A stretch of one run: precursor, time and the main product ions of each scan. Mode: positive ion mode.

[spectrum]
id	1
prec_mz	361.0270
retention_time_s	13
                m/e  relative abundance
             90.976                7734
            145.049                3176
            158.964                4897
            164.920                6977
            186.911                9052
            203.052                9999
            204.921                5488
            226.950                3969
            238.899                1672
            244.872                2719
            250.913                2095
            266.892                2027
            305.084                6113
            347.098                2364

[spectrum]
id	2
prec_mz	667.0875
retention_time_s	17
                m/e  relative abundance
            203.051                 376
            284.890                 454
            365.105                2259
            366.110                 328
            540.002                 321
            622.028                9999
            623.032                1308

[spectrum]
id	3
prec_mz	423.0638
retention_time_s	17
                m/e  relative abundance
            185.041                 947
            203.052                3403
            365.106                9999
            366.108                1201

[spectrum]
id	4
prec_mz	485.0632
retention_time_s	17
                m/e  relative abundance
            142.947                 594
            185.040                 987
            203.051                2018
            365.105                9999
            366.109                1832
            367.113                 377

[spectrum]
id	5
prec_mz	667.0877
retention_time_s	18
                m/e  relative abundance
            365.106                2131
            366.111                 318
            540.010                 434
            622.029                9999
            623.032                1442

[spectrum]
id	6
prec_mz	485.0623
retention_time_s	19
                m/e  relative abundance
            142.945                 446
            164.927                 987
            185.041                 854
            203.050                1422
            365.105                9999
            366.108                1238
            367.112                 500

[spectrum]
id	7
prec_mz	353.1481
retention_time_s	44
                m/e  relative abundance
            112.991                 854
            131.001                 845
            133.017                1797
            151.027                1794
            171.032                 984
            173.049                1623
            189.042                2512
            191.058                6757
            207.053                2861
            209.069                9350
            210.072                 847
            219.053                9984
            237.064                9999
            238.067                 856

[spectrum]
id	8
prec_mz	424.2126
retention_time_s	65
                m/e  relative abundance
            198.043                2101
            216.053                8412
            217.055                 539
            234.064                9999
            235.066                1136
            311.125                1546
            329.135                1566

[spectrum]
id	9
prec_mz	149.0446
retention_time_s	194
                m/e  relative abundance
             61.012                1021
             73.048                1586
             75.027                2309
             91.056                1200
             93.036                2126
            107.052                 498
            115.002                2829
            119.013                 550
            120.976                1334
            133.013                9999
            134.015                1577
            135.013                 553
            138.988                1063
            149.044                 909

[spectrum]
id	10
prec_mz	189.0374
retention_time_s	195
                m/e  relative abundance
            133.014                1389
            149.046                1351
            151.023                5771
            152.023                 674
            167.055                2385
            169.034                9999
            170.036                1152

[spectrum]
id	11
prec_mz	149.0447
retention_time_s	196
                m/e  relative abundance
             61.013                 755
             73.048                1711
             75.027                1813
             91.058                1770
             93.038                1743
             93.057                 659
            115.004                2732
            119.006                 888
            120.978                1494
            133.013                9999
            134.017                 835
            135.011                 989
            138.987                1116
            149.045                1037

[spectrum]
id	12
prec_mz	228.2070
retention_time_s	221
                m/e  relative abundance
             77.039                 305
             95.049                 479
            105.034                9101
            106.037                 576
            149.059                9999
            150.062                 984
            160.991                 465
            179.002                 658
            197.013                1416
            215.022                2326

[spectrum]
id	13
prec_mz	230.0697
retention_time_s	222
                m/e  relative abundance
             77.039                 489
             95.049                 633
            105.034                9999
            106.037                 723
            149.059                8471
            150.063                 857
            160.989                 674
            179.001                1553
            197.012                2636
            215.022                3745

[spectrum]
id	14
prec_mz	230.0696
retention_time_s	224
                m/e  relative abundance
             77.039                 392
             95.050                 697
            105.034                9999
            106.037                 722
            149.059                7841
            150.063                 781
            160.991                 505
            179.001                1074
            197.012                2009
            215.022                2810

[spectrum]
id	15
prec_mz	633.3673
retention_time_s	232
                m/e  relative abundance
             87.045                1827
             89.061                4966
            133.085                9999
            134.088                1827
            155.072                1964
            177.112                5092
            195.122                1324
            287.148                2027
            349.184                1481
            481.257                2509
            630.331                6848
            630.827                3855
            631.333                2080
            631.836                1386

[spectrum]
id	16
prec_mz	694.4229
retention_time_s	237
                m/e  relative abundance
             87.046                1144
             89.060                4340
            133.085                9999
            134.089                1068
            177.111                3933
            261.129                1366
            305.159                1116
            331.173                1317
            349.184                1234
            393.210                1664
            437.227                1269
            481.262                2392
            525.289                1428
            653.336                1172

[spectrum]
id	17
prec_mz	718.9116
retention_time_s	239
                m/e  relative abundance
             89.060                5815
            133.085                9999
            175.093                1810
            177.111                3620
            239.148                2193
            261.131                1800
            283.177                1983
            349.181                2295
            375.202                1462
            393.213                1609
            437.231                2413
            481.255                1828
            525.289                1955
            569.318                2102

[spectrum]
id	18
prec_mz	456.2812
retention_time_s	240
                m/e  relative abundance
             89.060                 578
            113.060                9999
            114.064                 662
            133.084                 580
            215.129                 378
            239.090                 324
            329.157                 752

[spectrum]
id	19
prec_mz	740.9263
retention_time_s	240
                m/e  relative abundance
             89.062                4509
            133.086                9999
            134.088                1471
            155.068                1627
            177.113                4482
            283.170                1523
            287.147                1315
            305.153                2124
            327.201                1557
            375.197                1715
            393.208                2263
            437.235                1410
            463.265                1549
            481.260                3603

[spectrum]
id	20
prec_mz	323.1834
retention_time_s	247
                m/e  relative abundance
            182.069                 929
            266.166                 643
            280.143                 567
            285.009                 519
            294.160                 861
            305.175                1169
            307.238                1019
            323.183                9999

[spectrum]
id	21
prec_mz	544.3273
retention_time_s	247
                m/e  relative abundance
             89.059                 921
            113.060                9999
            129.052                 699
            133.087                1621
            157.086                 688
            177.109                 478
            195.120                 550
            245.143                 454
            337.111                 586
            417.217                 586
            437.236                 520
            481.264                 837
            494.006                 598

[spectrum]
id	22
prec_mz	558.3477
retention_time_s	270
                m/e  relative abundance
            103.077                1128
            113.059                9999
            114.063                 778
            133.084                 807
            147.099                1104
            261.112                2179
            262.114                 423
            321.172                 409
            558.352                 637

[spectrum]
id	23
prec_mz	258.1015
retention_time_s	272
                m/e  relative abundance
             95.049                 302
            105.033                9999
            106.036                1081
            163.075                5273
            164.078                 704
            179.002                 364
            197.012                 942
            215.022                1442

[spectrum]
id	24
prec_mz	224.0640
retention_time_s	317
                m/e  relative abundance
            121.031                1119
            149.023                9999
            150.028                2141
            151.023                1224
            169.036                2254
            190.999                1932
            207.032                2700
            208.031                1084
            209.011                6723
            210.010                1477
            211.010                1599

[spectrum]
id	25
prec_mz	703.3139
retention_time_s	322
                m/e  relative abundance
            113.061                 662
            703.319                9999

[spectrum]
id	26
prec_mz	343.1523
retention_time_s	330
                m/e  relative abundance
             98.984                9999
            116.995                 560
            135.081                2365
            174.992                1404
            176.990                 560
            193.122                 952
            219.107                 486
            240.231                 481
            254.127                 398

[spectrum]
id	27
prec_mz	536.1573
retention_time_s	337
                m/e  relative abundance
            113.058                 578
            184.073                 500
            533.284                 644
            533.334                1023
            536.157                9999

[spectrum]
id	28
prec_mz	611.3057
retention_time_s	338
                m/e  relative abundance
            163.075                 738
            211.096                 421
            213.112                 525
            423.199                1472
            424.220                 442
            437.211                 775
            609.271                 406
            611.305                9999

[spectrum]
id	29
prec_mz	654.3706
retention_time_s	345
                m/e  relative abundance
            113.060                9999
            114.063                 719
            157.084                 482
            419.231                 485
            654.375                 422

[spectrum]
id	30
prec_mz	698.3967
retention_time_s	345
                m/e  relative abundance
            113.059                9999
            114.063                 547
            157.084                 370
            437.195                 666
            698.402                 741

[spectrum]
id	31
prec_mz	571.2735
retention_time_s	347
                m/e  relative abundance
            113.059                 376
            267.160                 246
            277.145                 206
            437.193                2229
            438.195                 403
            569.315                 227
            571.275                9999

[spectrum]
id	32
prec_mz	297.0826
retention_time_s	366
                m/e  relative abundance
             73.047                 596
            225.043                3938
            226.044                 854
            248.987                 594
            265.020                1999
            266.021                 570
            266.999                5546
            268.000                1177
            268.998                 827
            281.051                2479
            282.054                 534
            283.030                9999
            284.031                2358
            285.028                1368

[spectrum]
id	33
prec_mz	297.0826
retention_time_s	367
                m/e  relative abundance
             73.048                 640
            225.043                4121
            226.044                 789
            227.034                 561
            248.988                 688
            265.020                1935
            266.999                5766
            268.000                1470
            268.996                 958
            281.051                2296
            282.053                 558
            283.030                9999
            284.031                2348
            285.028                1376

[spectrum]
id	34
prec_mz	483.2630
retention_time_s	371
                m/e  relative abundance
             95.086                 372
             97.100                 305
             98.986                 302
            121.103                 466
            155.012                 735
            173.021                 426
            237.221                 541
            311.209                 396
            311.258                9999
            312.265                2090
            313.263                 411
            481.234                 578
            483.258                4724

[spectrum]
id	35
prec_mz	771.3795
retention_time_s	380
                m/e  relative abundance
            313.275                 573
            314.277                 584
            769.414                 454
            771.381                9999

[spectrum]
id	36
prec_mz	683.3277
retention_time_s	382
                m/e  relative abundance
            355.150                 233
            357.149                 342
            371.154                 473
            680.390                 342
            681.398                 222
            683.327                9999

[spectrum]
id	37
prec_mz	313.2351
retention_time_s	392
                m/e  relative abundance
            137.097                 146
            149.061                 231
            207.034                 135
            223.062                 318
            225.043                1172
            226.042                 118
            227.024                 194
            281.048                 120
            283.031                 175
            299.064                 194
            313.235                9999

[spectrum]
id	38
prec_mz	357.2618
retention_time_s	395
                m/e  relative abundance
            105.034                1417
            163.073                1507
            342.997                 274
            357.262                9999

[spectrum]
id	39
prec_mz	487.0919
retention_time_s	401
                m/e  relative abundance
             98.985                 589
            155.010                1077
            173.021                 357
            313.274                9999
            314.277                2400
            419.177                 450
            487.094                 360

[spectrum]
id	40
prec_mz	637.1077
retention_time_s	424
                m/e  relative abundance
             89.057                1110
            133.084                2610
            165.089                 749
            177.110                 987
            184.073                9999
            247.205                3044
            248.209                 929
            281.258                 768
            291.232                2220
            292.234                1252
            335.259                 825
            635.154                3672
            637.111                6601

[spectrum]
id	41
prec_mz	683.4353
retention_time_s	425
                m/e  relative abundance
             89.061                 265
            133.087                 127
            255.229                 121
            505.356                 304
            629.357                 185
            683.435                9999

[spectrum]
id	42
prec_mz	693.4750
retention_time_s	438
                m/e  relative abundance
            133.086                 424
            184.075                 497
            283.264                 384
            693.476                9999

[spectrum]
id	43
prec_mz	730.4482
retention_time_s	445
                m/e  relative abundance
             89.058                 495
            133.086                1067
            177.111                 833
            283.262                5834
            284.267                1213
            285.271                 500
            287.143                 630
            305.160                 464
            437.226                 964
            481.266                 479
            727.430                1495
            727.937                1843
            728.438                 839
            730.443                9999

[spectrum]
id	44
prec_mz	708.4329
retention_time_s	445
                m/e  relative abundance
             89.059                 818
            133.085                1442
            177.112                 522
            259.171                 562
            283.264                6523
            284.266                1083
            305.162                 584
            443.192                 504
            481.263                 464
            525.286                 518
            705.420                1972
            705.920                1128
            706.415                 548
            708.428                9999

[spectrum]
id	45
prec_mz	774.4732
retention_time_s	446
                m/e  relative abundance
            133.085                1617
            155.071                 392
            177.112                 495
            283.262                6108
            284.265                1391
            287.145                 410
            393.207                 431
            437.242                 516
            481.270                 483
            771.458                1527
            771.954                1265
            772.459                1207
            772.959                 320
            774.466                9999

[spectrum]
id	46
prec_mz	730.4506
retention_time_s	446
                m/e  relative abundance
             89.060                 475
            133.084                1405
            177.111                 466
            283.263                5717
            284.268                1100
            285.270                 311
            437.229                 440
            481.258                 449
            705.921                 323
            727.427                1926
            727.935                 956
            728.428                 724
            728.775                 302
            730.441                9999

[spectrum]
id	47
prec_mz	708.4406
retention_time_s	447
                m/e  relative abundance
             89.059                1077
            133.086                2097
            177.112                1064
            283.263                9999
            284.263                1520
            305.160                 836
            309.285                1254
            393.201                1020
            437.233                1039
            481.261                 766
            525.291                 614
            705.415                2217
            705.925                2065
            706.411                1355

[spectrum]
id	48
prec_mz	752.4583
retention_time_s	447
                m/e  relative abundance
             89.060                 748
            133.085                 929
            177.114                 398
            283.263                5585
            284.267                 926
            305.154                 296
            309.278                 348
            375.199                 298
            393.214                 316
            525.286                 379
            749.444                1520
            749.953                1363
            750.450                 876
            752.454                9999

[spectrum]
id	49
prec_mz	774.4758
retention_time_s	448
                m/e  relative abundance
            133.085                1561
            177.112                 540
            283.263                5351
            284.266                1323
            287.151                 300
            309.279                 292
            349.188                 296
            437.237                 364
            481.266                 411
            525.293                 390
            771.461                1015
            771.960                 768
            772.462                 629
            774.469                9999

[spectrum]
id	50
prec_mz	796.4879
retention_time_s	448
                m/e  relative abundance
             89.060                 743
            133.085                1059
            177.111                 750
            283.178                 323
            283.263                6083
            284.267                1236
            419.234                 291
            481.262                 296
            525.292                 352
            793.482                1703
            793.980                1232
            794.478                 932
            794.988                 377
            796.479                9999

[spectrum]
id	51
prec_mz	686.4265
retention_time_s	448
                m/e  relative abundance
             89.057                 567
            133.086                1444
            177.113                 414
            239.233                 302
            283.263                7626
            284.265                1451
            285.002                 319
            309.281                 608
            437.242                 683
            582.291                 309
            683.408                2531
            683.907                1566
            684.419                 554
            686.419                9999

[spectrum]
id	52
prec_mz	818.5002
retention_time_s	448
                m/e  relative abundance
             89.061                 638
            133.085                1684
            144.076                 366
            177.111                 694
            283.264                6572
            284.266                1539
            285.267                 402
            437.233                 453
            481.258                 646
            815.483                1372
            815.988                1926
            816.464                 352
            816.500                 501
            818.492                9999

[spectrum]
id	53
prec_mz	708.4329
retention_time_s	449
                m/e  relative abundance
             89.060                 326
            133.086                 987
            177.110                 554
            283.263                5527
            284.268                 947
            309.283                 559
            393.207                 299
            437.234                 453
            481.261                 347
            525.288                 295
            705.418                1362
            705.921                1150
            706.425                 400
            708.428                9999

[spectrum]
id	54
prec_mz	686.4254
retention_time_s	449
                m/e  relative abundance
             89.062                 893
            133.086                1834
            177.111                1517
            199.098                 390
            283.264                9999
            284.267                2305
            285.271                 495
            309.277                1025
            331.174                 438
            393.208                 696
            683.410                3249
            683.905                1826
            684.404                 973
            684.912                 748

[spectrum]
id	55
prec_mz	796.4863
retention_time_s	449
                m/e  relative abundance
             89.059                 454
            133.086                1678
            283.263                6308
            284.266                1066
            349.185                 336
            437.236                 306
            481.262                 399
            525.288                 505
            730.443                 356
            793.473                1304
            793.976                1012
            794.482                1080
            794.966                 308
            796.480                9999

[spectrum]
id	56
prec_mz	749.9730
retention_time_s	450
                m/e  relative abundance
             89.061                 539
            131.070                 423
            133.085                2303
            175.098                 459
            177.113                 811
            221.140                 437
            239.238                 371
            283.263                9999
            284.269                1998
            309.280                 352
            393.204                 434
            437.232                 418
            481.261                 484
            525.289                 404

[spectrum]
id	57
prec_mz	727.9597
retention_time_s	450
                m/e  relative abundance
             89.060                 526
            133.085                2744
            155.071                 601
            177.114                1310
            239.237                 447
            283.262                9999
            284.266                2286
            305.155                 549
            309.276                 565
            349.184                 454
            393.212                 480
            437.230                 415
            481.260                 421
            705.422                 411

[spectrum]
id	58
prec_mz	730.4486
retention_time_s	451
                m/e  relative abundance
             89.060                 633
            133.086                1340
            155.072                 266
            177.112                 459
            283.263                7792
            284.267                1335
            305.154                 384
            309.281                 397
            481.269                 377
            727.429                1431
            727.933                 959
            728.438                 417
            728.937                 399
            730.439                9999

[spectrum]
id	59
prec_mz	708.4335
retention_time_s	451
                m/e  relative abundance
             89.060                 414
            133.086                1116
            177.112                 446
            283.263                5898
            284.267                1194
            309.283                 501
            331.170                 290
            349.187                 265
            393.207                 253
            437.235                 501
            705.422                1866
            705.926                1100
            706.423                 650
            708.429                9999

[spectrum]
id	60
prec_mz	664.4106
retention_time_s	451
                m/e  relative abundance
             89.059                 640
            133.085                1169
            155.013                 424
            177.108                 435
            283.263                7011
            284.267                1435
            305.158                 418
            309.280                1122
            622.024                 746
            661.388                1164
            661.898                1183
            662.399                 796
            662.722                 437
            664.401                9999

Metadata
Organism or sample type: Leptospira
Mass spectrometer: maXis
Study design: Three Leptospira strains were grown in two media, a minimal medium and a medium with vitamin B12, to compare their metabolite profiles. Blanks and standard mixes were run alongside the cultures.
This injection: strain: Manilae; method: C18 LC-MS/MS positive mode, maXis; medium: minimal medium
Project: Leptospira-media-test
